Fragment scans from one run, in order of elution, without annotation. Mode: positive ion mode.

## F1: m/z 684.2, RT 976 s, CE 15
'73.0': 17
'100.8': 14
'147.1': 24
'207.0': 25
'221.1': 27
'222.1': 17
'223.1': 9
'267.0': 34
'268.0': 12
'278.6': 10
'281.0': 17
'321.1': 13
'323.2': 10
'326.0': 8
'327.0': 11
'341.0': 100
'355.1': 54
'394.6': 8
'429.1': 62
'430.1': 14
'447.1': 10
'459.9': 10
'483.3': 16
'502.9': 9
'616.3': 9
'638.2': 9
'684.2': 18
'684.2': 9

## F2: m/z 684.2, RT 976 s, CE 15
'116.2': 16
'147.1': 35
'204.3': 36
'207.0': 21
'207.0': 28
'221.1': 81
'261.7': 17
'267.0': 100
'268.0': 23
'281.0': 36
'282.0': 19
'314.6': 16
'322.0': 20
'341.0': 41
'341.0': 92
'342.0': 70
'343.0': 66
'355.1': 76
'356.1': 24
'357.1': 17
'401.0': 22
'429.1': 76
'429.1': 16
'430.1': 64
'430.1': 18
'431.1': 16
'650.2': 16
'684.2': 40

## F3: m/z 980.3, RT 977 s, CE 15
'71.6': 18
'147.1': 26
'207.0': 27
'208.0': 14
'221.1': 15
'225.6': 24
'267.0': 13
'281.0': 100
'282.0': 23
'283.0': 17
'327.0': 14
'341.0': 60
'342.0': 36
'343.0': 21
'355.1': 75
'356.1': 21
'357.1': 13
'415.0': 15
'416.0': 15
'429.1': 45
'430.1': 15
'503.1': 32
'504.1': 11
'554.6': 17
'623.7': 21
'906.2': 10
'907.2': 19
'980.3': 48

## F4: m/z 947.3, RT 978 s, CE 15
'227.2': 75
'342.0': 53
'630.6': 100

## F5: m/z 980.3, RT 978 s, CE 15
'73.0': 9
'147.1': 6
'148.1': 4
'207.0': 10
'221.1': 53
'222.1': 7
'267.0': 28
'269.0': 8
'281.0': 100
'282.0': 27
'283.0': 12
'325.0': 9
'341.0': 65
'342.0': 29
'343.0': 8
'355.1': 78
'356.1': 9
'369.1': 4
'371.1': 7
'415.0': 27
'416.0': 5
'429.1': 45
'430.1': 19
'431.1': 9
'503.1': 33
'504.1': 9
'567.4': 4
'980.3': 35

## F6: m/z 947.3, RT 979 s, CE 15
'265.3': 31
'392.1': 61
'551.1': 84
'707.1': 31
'716.8': 46
'801.4': 88
'947.3': 43
'947.3': 100

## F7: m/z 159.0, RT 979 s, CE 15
'56.2': 34
'62.9': 28
'65.0': 100
'67.2': 57
'71.6': 56
'81.4': 34
'87.8': 68
'89.6': 38
'90.2': 29
'91.9': 43
'92.8': 32
'94.7': 62
'99.6': 49
'102.0': 49
'113.0': 72
'129.0': 54
'130.0': 41
'131.0': 25
'132.1': 24
'132.3': 32
'134.6': 32
'137.3': 28
'139.9': 68
'141.0': 68
'147.4': 69
'147.9': 24
'150.1': 28
'152.6': 24

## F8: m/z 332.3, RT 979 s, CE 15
'58.1': 3
'65.0': 3
'67.1': 3
'91.1': 27
'113.1': 4
'123.0': 10
'138.9': 17
'139.9': 3
'140.0': 4
'142.0': 4
'142.0': 11
'152.5': 5
'157.0': 5
'159.0': 3
'177.0': 9
'178.1': 3
'189.0': 3
'191.0': 5
'219.0': 3
'240.3': 46
'241.3': 9
'251.0': 3
'261.1': 17
'269.3': 5
'275.0': 3
'315.1': 5
'322.7': 6
'332.3': 100

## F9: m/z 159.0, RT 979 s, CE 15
'63.0': 100
'72.3': 41
'79.0': 50
'87.0': 33
'101.0': 28
'113.0': 36
'114.0': 56
'117.0': 59
'127.0': 59
'145.0': 35
'148.6': 83
'159.0': 83

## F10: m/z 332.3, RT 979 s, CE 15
'65.0': 3
'79.0': 3
'91.1': 27
'119.3': 3
'138.9': 25
'157.0': 4
'157.0': 4
'159.0': 4
'163.0': 12
'175.0': 5
'177.0': 9
'182.0': 5
'195.0': 6
'203.0': 3
'205.0': 3
'217.0': 4
'219.0': 14
'229.6': 5
'239.0': 4
'240.3': 58
'241.3': 4
'251.0': 4
'263.6': 14
'287.6': 5
'305.1': 6
'332.3': 100
'332.3': 30
'332.6': 4

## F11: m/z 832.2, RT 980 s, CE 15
'73.0': 8
'147.1': 20
'149.0': 3
'207.0': 16
'221.1': 46
'222.1': 5
'223.1': 4
'267.0': 28
'268.0': 6
'281.0': 80
'282.0': 15
'283.0': 9
'327.0': 15
'341.0': 22
'341.0': 6
'342.0': 7
'343.0': 4
'355.1': 100
'356.1': 42
'357.1': 16
'401.0': 7
'415.0': 6
'415.0': 4
'416.0': 8
'417.0': 3
'429.1': 13
'504.1': 5
'832.2': 32

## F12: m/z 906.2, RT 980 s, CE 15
'73.0': 11
'147.1': 15
'207.0': 23
'208.0': 5
'221.1': 70
'222.1': 15
'267.0': 24
'268.0': 4
'281.0': 55
'282.0': 16
'283.0': 6
'327.0': 5
'341.0': 91
'342.0': 17
'342.0': 11
'343.0': 12
'355.1': 100
'356.1': 24
'357.1': 13
'401.0': 9
'415.0': 8
'429.1': 85
'430.1': 27
'431.1': 7
'431.1': 11
'432.1': 6
'906.2': 10
'906.2': 40

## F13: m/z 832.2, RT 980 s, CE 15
'73.0': 13
'147.1': 14
'207.0': 14
'208.0': 4
'221.1': 35
'222.1': 7
'223.1': 6
'267.0': 23
'281.0': 63
'282.0': 12
'283.0': 3
'283.0': 10
'325.0': 3
'327.0': 9
'341.0': 20
'341.0': 8
'342.0': 10
'343.0': 3
'355.1': 100
'356.1': 37
'357.1': 14
'401.0': 3
'402.0': 3
'415.0': 13
'429.1': 4
'430.1': 5
'577.1': 3
'832.2': 28

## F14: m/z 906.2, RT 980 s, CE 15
'73.0': 12
'147.1': 17
'207.0': 31
'221.1': 58
'222.1': 8
'267.0': 26
'281.0': 54
'282.0': 11
'283.0': 4
'295.1': 5
'325.0': 5
'327.0': 5
'341.0': 87
'342.0': 17
'343.0': 10
'343.0': 5
'355.1': 100
'356.1': 36
'357.1': 14
'358.1': 4
'401.0': 8
'415.0': 8
'429.1': 89
'430.1': 33
'431.1': 24
'489.0': 5
'503.1': 6
'906.2': 43

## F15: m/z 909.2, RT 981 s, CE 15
'73.0': 27
'147.1': 31
'208.0': 23
'209.0': 18
'221.1': 65
'222.1': 31
'267.0': 28
'268.0': 19
'281.0': 73
'282.0': 36
'341.0': 53
'342.0': 62
'343.0': 81
'355.1': 100
'356.1': 69
'357.1': 26
'357.1': 56
'358.1': 31
'402.0': 22
'415.0': 21
'429.1': 47
'430.1': 51
'431.1': 65
'432.1': 18
'906.2': 26
'907.2': 23
'909.2': 43
'909.2': 40

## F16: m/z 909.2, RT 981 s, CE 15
'73.0': 24
'147.1': 26
'207.0': 45
'221.1': 80
'222.1': 39
'223.1': 24
'267.0': 28
'268.0': 29
'269.0': 25
'281.0': 43
'282.0': 23
'283.0': 20
'283.0': 35
'341.0': 73
'342.0': 65
'343.0': 77
'344.0': 17
'355.1': 100
'356.1': 36
'357.1': 99
'358.1': 23
'359.1': 15
'359.1': 15
'429.1': 46
'430.1': 51
'431.1': 51
'431.1': 24
'909.2': 96

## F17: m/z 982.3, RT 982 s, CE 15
'147.1': 17
'207.0': 61
'221.1': 55
'222.1': 25
'267.0': 14
'281.0': 100
'281.0': 35
'282.0': 56
'283.0': 38
'341.0': 47
'342.0': 50
'343.0': 26
'355.1': 52
'356.1': 61
'357.1': 35
'370.1': 16
'415.0': 24
'429.1': 33
'430.1': 20
'431.1': 50
'432.1': 24
'503.1': 14
'504.1': 24
'755.1': 14
'906.2': 21
'907.2': 28
'947.3': 15
'982.3': 94

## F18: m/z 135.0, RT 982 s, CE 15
'53.1': 59
'54.3': 100
'59.1': 40

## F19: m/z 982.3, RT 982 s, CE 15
'73.0': 15
'147.1': 26
'207.0': 13
'207.0': 19
'221.1': 73
'222.1': 15
'267.0': 14
'281.0': 100
'282.0': 48
'283.0': 16
'341.0': 54
'341.0': 25
'342.0': 43
'343.0': 20
'355.1': 57
'356.1': 23
'357.1': 18
'415.0': 11
'416.0': 17
'429.1': 37
'429.1': 12
'430.1': 18
'431.1': 20
'504.1': 18
'505.1': 14
'577.7': 10
'982.2': 27
'982.3': 73

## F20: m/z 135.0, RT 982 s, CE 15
'62.3': 100

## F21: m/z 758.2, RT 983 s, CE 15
'72.9': 8
'147.1': 25
'207.0': 19
'221.1': 32
'265.1': 8
'267.0': 8
'281.0': 100
'282.0': 10
'282.0': 39
'327.0': 16
'327.0': 8
'341.0': 13
'341.0': 20
'342.0': 8
'342.0': 11
'355.1': 13
'356.1': 14
'415.0': 13
'429.1': 9
'429.1': 14
'430.1': 16
'431.1': 8
'503.1': 11
'504.1': 8
'504.1': 12
'692.1': 10
'758.2': 17
'758.2': 22

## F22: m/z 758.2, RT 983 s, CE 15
'147.1': 8
'207.0': 14
'221.1': 37
'222.1': 7
'267.0': 7
'281.0': 100
'282.0': 21
'283.0': 27
'327.0': 10
'328.0': 8
'341.0': 66
'341.0': 9
'342.0': 15
'343.0': 7
'355.1': 20
'356.1': 8
'415.0': 7
'415.0': 18
'416.0': 11
'417.0': 6
'429.1': 9
'430.1': 12
'441.7': 6
'503.1': 16
'546.8': 6
'575.3': 7
'758.2': 11
'758.2': 16

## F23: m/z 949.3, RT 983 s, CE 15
'66.0': 44
'99.8': 63
'178.5': 40
'234.4': 52
'307.8': 40
'312.0': 45
'365.4': 68
'394.4': 58
'406.2': 45
'434.8': 38
'445.7': 38
'468.5': 49
'526.4': 40
'555.1': 51
'622.8': 65
'629.0': 41
'648.1': 41
'697.7': 50
'750.9': 42
'808.1': 39
'816.3': 54
'843.7': 100
'848.2': 41
'851.4': 48
'906.2': 87
'907.2': 70
'908.2': 81
'909.2': 48

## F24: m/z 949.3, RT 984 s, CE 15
'53.0': 35
'64.0': 66
'89.6': 39
'111.0': 37
'270.2': 41
'275.5': 36
'279.9': 54
'350.0': 58
'369.7': 98
'444.6': 40
'483.4': 67
'502.4': 58
'509.3': 45
'547.2': 36
'549.9': 36
'551.9': 58
'630.2': 67
'643.1': 100
'703.1': 54
'708.1': 84
'727.0': 46
'807.5': 50
'836.8': 81
'844.9': 60
'851.1': 38
'864.7': 39
'873.1': 61
'922.1': 54

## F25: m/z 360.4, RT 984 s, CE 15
'54.9': 22
'57.3': 23
'67.3': 21
'91.1': 45
'127.6': 27
'131.9': 35
'134.5': 22
'173.4': 61
'176.4': 20
'186.8': 25
'188.9': 26
'207.9': 19
'219.3': 25
'222.8': 20
'230.1': 19
'239.1': 29
'267.7': 22
'268.3': 100
'273.9': 51
'283.2': 23
'288.6': 21
'291.8': 20
'312.0': 22
'329.5': 24
'333.0': 27
'334.6': 22
'345.8': 21
'360.4': 53

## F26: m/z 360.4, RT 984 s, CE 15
'85.3': 14
'91.0': 14
'120.0': 12
'129.7': 37
'146.0': 29
'157.7': 18
'158.5': 13
'160.5': 21
'161.9': 14
'183.0': 28
'220.0': 20
'246.3': 35
'248.2': 13
'249.5': 16
'254.4': 24
'265.0': 13
'268.3': 31
'268.3': 34
'284.4': 13
'285.0': 16
'287.1': 14
'303.8': 15
'304.9': 18
'315.6': 23
'329.0': 13
'354.0': 13
'360.3': 100
'360.4': 88

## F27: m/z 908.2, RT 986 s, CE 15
'73.0': 15
'147.1': 19
'207.0': 30
'208.0': 10
'221.1': 58
'222.1': 33
'267.0': 20
'269.0': 15
'281.0': 49
'282.0': 20
'283.0': 20
'341.0': 85
'342.0': 51
'343.0': 29
'355.1': 86
'356.1': 65
'357.1': 46
'358.1': 16
'401.0': 8
'403.0': 12
'415.0': 15
'417.0': 8
'429.1': 54
'430.1': 50
'431.1': 49
'432.1': 18
'906.2': 7
'908.2': 100

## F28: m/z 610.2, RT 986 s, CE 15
'73.0': 13
'147.1': 56
'148.1': 14
'207.0': 11
'207.7': 9
'221.1': 35
'224.6': 10
'251.0': 14
'251.9': 9
'267.0': 100
'268.0': 11
'281.0': 54
'282.0': 14
'283.0': 25
'327.0': 9
'328.0': 13
'348.0': 7
'352.2': 15
'355.1': 100
'356.1': 56
'357.1': 7
'358.1': 11
'368.4': 10
'401.0': 27
'402.0': 7
'415.0': 10
'610.2': 18
'610.2': 7

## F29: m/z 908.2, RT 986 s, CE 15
'73.0': 19
'147.1': 27
'149.0': 14
'207.0': 44
'208.0': 16
'221.1': 61
'222.1': 18
'223.1': 11
'267.0': 35
'268.0': 21
'281.0': 57
'282.0': 13
'282.0': 18
'283.0': 27
'341.0': 94
'342.0': 48
'343.0': 45
'344.0': 14
'355.1': 86
'356.1': 54
'357.1': 50
'429.1': 76
'430.1': 66
'431.1': 43
'431.1': 17
'432.1': 15
'908.2': 36
'908.2': 100

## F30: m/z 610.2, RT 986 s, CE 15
'147.1': 31
'148.1': 8
'149.0': 9
'206.0': 7
'207.0': 20
'221.1': 89
'222.1': 6
'224.1': 8
'249.0': 7
'266.0': 6
'267.0': 81
'268.0': 32
'281.0': 46
'285.0': 12
'292.4': 12
'297.8': 9
'327.0': 7
'329.0': 8
'353.7': 16
'355.1': 100
'356.1': 29
'357.1': 39
'358.1': 6
'401.0': 11
'402.0': 19
'403.0': 11
'415.0': 13
'610.2': 9

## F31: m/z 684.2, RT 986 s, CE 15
'89.1': 17
'108.9': 11
'147.1': 8
'148.8': 11
'207.0': 9
'207.0': 9
'221.1': 23
'267.0': 23
'268.0': 10
'275.7': 8
'281.0': 22
'282.0': 10
'325.0': 17
'326.0': 8
'341.0': 100
'342.0': 26
'343.0': 15
'344.0': 10
'355.1': 24
'357.1': 9
'401.0': 15
'416.0': 9
'429.1': 22
'430.1': 16
'430.2': 7
'506.6': 10
'567.0': 8
'684.2': 8

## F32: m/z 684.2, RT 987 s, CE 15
'73.0': 26
'147.1': 26
'193.4': 35
'196.6': 11
'207.0': 21
'209.0': 8
'221.1': 8
'221.1': 28
'267.0': 36
'281.0': 34
'289.2': 8
'325.0': 10
'341.0': 100
'342.0': 16
'342.0': 9
'343.0': 12
'355.1': 26
'356.1': 8
'401.0': 8
'402.0': 9
'429.1': 56
'430.1': 9
'430.1': 35
'431.1': 11
'609.7': 8
'656.2': 13
'684.2': 15
'684.2': 9

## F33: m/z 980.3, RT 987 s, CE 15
'73.0': 7
'147.1': 11
'207.0': 18
'221.1': 46
'222.1': 11
'267.0': 15
'281.0': 100
'282.0': 16
'283.0': 12
'295.1': 4
'327.0': 11
'341.0': 43
'342.0': 18
'343.0': 6
'355.1': 46
'356.1': 17
'357.1': 12
'415.0': 16
'416.0': 8
'417.0': 4
'429.1': 54
'430.1': 23
'431.1': 13
'503.1': 21
'504.1': 12
'505.1': 6
'906.2': 4
'980.3': 39

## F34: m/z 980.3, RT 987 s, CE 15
'73.0': 4
'147.1': 14
'207.0': 30
'208.0': 8
'221.1': 45
'222.1': 15
'267.0': 14
'268.0': 6
'281.0': 100
'282.0': 30
'283.0': 11
'288.7': 5
'327.0': 7
'341.0': 56
'342.0': 17
'343.0': 6
'355.1': 57
'356.1': 5
'356.1': 14
'357.1': 10
'415.0': 11
'416.0': 6
'429.1': 52
'430.1': 15
'431.1': 12
'503.1': 20
'504.1': 9
'980.3': 35

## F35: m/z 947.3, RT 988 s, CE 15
'54.3': 35
'57.8': 53
'110.5': 48
'132.9': 31
'184.5': 46
'228.9': 100
'374.3': 32
'405.4': 39
'423.2': 50
'431.4': 34
'433.2': 35
'438.5': 34
'452.3': 39
'457.2': 38
'469.0': 60
'491.8': 45
'495.0': 34
'595.7': 72
'634.5': 53
'710.5': 37
'769.0': 37
'773.8': 32
'812.4': 35
'856.3': 51
'906.2': 35
'908.2': 32
'909.2': 41
'944.5': 32

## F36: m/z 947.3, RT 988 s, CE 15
'64.6': 33
'177.1': 61
'188.3': 45
'192.9': 37
'206.8': 50
'284.0': 40
'413.7': 56
'443.2': 43
'455.9': 37
'459.9': 47
'477.5': 89
'481.1': 49
'504.4': 39
'519.8': 41
'525.7': 37
'580.3': 38
'615.7': 93
'626.9': 36
'644.2': 85
'680.9': 56
'683.7': 49
'691.5': 72
'720.2': 100
'722.6': 44
'807.9': 45
'809.5': 36
'866.3': 54
'876.6': 68

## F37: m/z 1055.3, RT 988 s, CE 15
'86.5': 11
'147.1': 23
'207.0': 10
'221.1': 68
'222.1': 11
'267.0': 14
'281.0': 89
'282.0': 43
'283.0': 15
'295.1': 9
'327.0': 11
'341.0': 37
'342.0': 14
'355.1': 100
'356.1': 41
'357.1': 10
'415.0': 12
'429.1': 37
'430.1': 20
'431.1': 8
'503.1': 14
'663.3': 8
'906.2': 9
'980.2': 11
'981.2': 10
'982.2': 20
'1055.3': 12
'1055.3': 34

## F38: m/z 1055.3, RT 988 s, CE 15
'73.0': 16
'147.1': 15
'207.0': 27
'208.0': 7
'221.1': 68
'222.1': 11
'267.0': 27
'281.0': 93
'281.1': 15
'282.0': 32
'283.0': 17
'295.1': 12
'341.0': 43
'355.1': 100
'356.1': 56
'357.1': 16
'415.0': 21
'429.1': 25
'430.1': 9
'430.1': 17
'431.1': 11
'494.3': 7
'503.1': 23
'504.1': 17
'814.0': 9
'849.5': 9
'1055.3': 24
'1055.3': 31

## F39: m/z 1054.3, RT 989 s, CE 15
'73.0': 8
'147.1': 16
'207.0': 22
'221.1': 62
'222.1': 8
'222.1': 7
'267.0': 16
'267.0': 8
'281.0': 96
'282.0': 20
'320.8': 8
'341.0': 47
'342.0': 11
'343.0': 10
'355.1': 100
'356.1': 15
'356.1': 15
'357.1': 15
'415.0': 13
'429.1': 32
'430.1': 14
'503.1': 20
'568.0': 7
'908.2': 9
'981.3': 11
'982.3': 8
'983.3': 7
'1054.3': 64

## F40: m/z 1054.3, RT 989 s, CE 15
'73.0': 13
'147.1': 18
'149.0': 5
'207.0': 16
'216.5': 12
'221.1': 51
'222.1': 11
'223.1': 7
'225.0': 4
'269.0': 5
'281.0': 80
'282.0': 13
'341.0': 32
'342.0': 9
'343.0': 7
'355.1': 100
'356.1': 18
'357.1': 13
'358.1': 4
'415.0': 8
'416.0': 6
'429.1': 29
'430.1': 15
'431.1': 9
'503.1': 5
'505.1': 9
'855.8': 5
'1054.3': 48

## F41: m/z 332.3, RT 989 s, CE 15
'81.1': 3
'91.1': 16
'93.5': 8
'117.0': 3
'123.0': 7
'131.0': 3
'138.9': 17
'139.9': 4
'157.0': 4
'177.0': 4
'177.4': 4
'181.0': 4
'189.0': 3
'191.0': 3
'193.0': 3
'195.0': 4
'197.0': 3
'201.0': 5
'207.4': 4
'219.0': 3
'226.9': 4
'240.3': 49
'241.3': 16
'261.1': 5
'262.8': 4
'315.3': 3
'332.3': 100
'332.4': 5

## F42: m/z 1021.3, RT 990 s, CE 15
'171.7': 27
'320.4': 15
'365.2': 26
'380.0': 25
'445.3': 36
'457.9': 75
'460.5': 27
'502.9': 37
'517.3': 36
'559.3': 20
'579.4': 23
'580.2': 35
'618.0': 25
'768.0': 46
'801.2': 49
'841.2': 31
'847.7': 34
'872.0': 38
'880.0': 33
'897.3': 39
'907.7': 19
'933.4': 26
'968.6': 68
'972.3': 100
'995.0': 37
'1004.3': 62
'1014.2': 21
'1021.3': 40

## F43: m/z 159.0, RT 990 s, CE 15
'53.8': 100
'89.0': 47
'110.7': 98
'111.6': 43
'112.0': 49
'113.0': 51
'115.0': 51
'142.0': 34

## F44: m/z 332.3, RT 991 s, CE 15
'81.1': 4
'91.1': 37
'92.1': 5
'92.2': 2
'104.9': 3
'117.0': 2
'123.0': 3
'138.0': 2
'138.9': 12
'147.0': 2
'164.9': 2
'165.0': 5
'177.0': 3
'191.0': 20
'195.3': 2
'201.0': 3
'218.0': 4
'219.0': 8
'221.0': 2
'240.3': 63
'241.3': 3
'241.3': 7
'261.1': 7
'275.0': 4
'283.0': 3
'308.0': 3
'332.3': 100
'332.3': 4

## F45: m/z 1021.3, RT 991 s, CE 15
'183.6': 42
'208.6': 48
'283.3': 58
'495.8': 100
'608.2': 52
'704.7': 67

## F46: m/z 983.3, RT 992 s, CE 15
'73.0': 13
'147.1': 20
'207.0': 30
'221.1': 49
'222.1': 32
'223.1': 19
'267.0': 19
'268.0': 11
'281.0': 100
'282.0': 54
'283.0': 66
'341.0': 63
'342.0': 11
'342.0': 12
'343.0': 39
'343.0': 15
'355.1': 40
'356.1': 26
'357.1': 25
'429.1': 33
'430.1': 25
'431.1': 42
'503.1': 15
'505.1': 29
'980.3': 15
'981.3': 10
'983.2': 59
'983.3': 32

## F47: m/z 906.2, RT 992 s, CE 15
'73.0': 12
'147.1': 11
'149.0': 4
'207.0': 35
'221.1': 56
'222.1': 12
'267.0': 30
'268.0': 5
'281.0': 54
'282.0': 12
'283.0': 7
'283.1': 5
'295.1': 4
'327.0': 6
'341.0': 70
'342.0': 21
'355.1': 100
'356.1': 18
'357.1': 6
'357.1': 11
'401.0': 11
'415.0': 10
'429.1': 80
'430.1': 45
'431.1': 21
'475.0': 4
'651.1': 6
'906.2': 45

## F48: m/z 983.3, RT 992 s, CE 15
'147.1': 13
'207.0': 31
'208.0': 11
'209.0': 9
'221.1': 68
'223.1': 11
'223.1': 20
'281.0': 100
'282.0': 33
'282.1': 9
'283.0': 42
'341.0': 45
'342.0': 36
'343.0': 45
'355.1': 57
'356.1': 22
'356.1': 9
'357.1': 35
'358.1': 11
'417.0': 14
'429.1': 31
'430.1': 19
'431.1': 40
'432.1': 14
'503.1': 11
'504.1': 10
'505.1': 18
'983.3': 92

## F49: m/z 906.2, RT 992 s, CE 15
'73.0': 11
'147.1': 26
'207.0': 28
'221.1': 55
'222.1': 6
'222.1': 9
'267.0': 27
'268.0': 10
'281.0': 55
'282.0': 20
'295.1': 9
'327.0': 6
'341.0': 100
'342.0': 24
'343.0': 16
'355.1': 85
'356.1': 41
'357.1': 8
'357.1': 16
'401.0': 9
'402.0': 7
'415.0': 5
'429.1': 84
'430.1': 43
'431.1': 18
'503.1': 5
'906.2': 32
'906.3': 27

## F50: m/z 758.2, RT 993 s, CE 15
'73.0': 12
'147.1': 10
'207.0': 18
'265.0': 8
'267.0': 8
'281.0': 100
'282.0': 26
'283.0': 8
'310.4': 7
'327.0': 15
'328.0': 9
'341.0': 47
'342.0': 8
'342.0': 8
'343.0': 10
'355.1': 28
'356.1': 10
'372.5': 8
'415.0': 9
'416.0': 11
'417.0': 7
'429.1': 13
'431.1': 10
'440.7': 7
'503.1': 14
'504.1': 9
'505.1': 6
'758.2': 24

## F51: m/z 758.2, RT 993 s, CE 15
'73.0': 10
'147.1': 14
'149.0': 7
'207.0': 13
'221.1': 38
'223.1': 6
'247.2': 7
'281.0': 19
'281.0': 100
'282.0': 34
'283.0': 6
'283.0': 7
'327.0': 16
'328.9': 6
'341.0': 45
'342.0': 8
'343.0': 6
'355.1': 26
'356.1': 6
'385.1': 7
'415.0': 12
'429.1': 28
'430.1': 7
'450.0': 7
'503.1': 15
'504.1': 11
'758.2': 14
'758.2': 16

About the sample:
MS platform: Waters SYNAPT G2-S
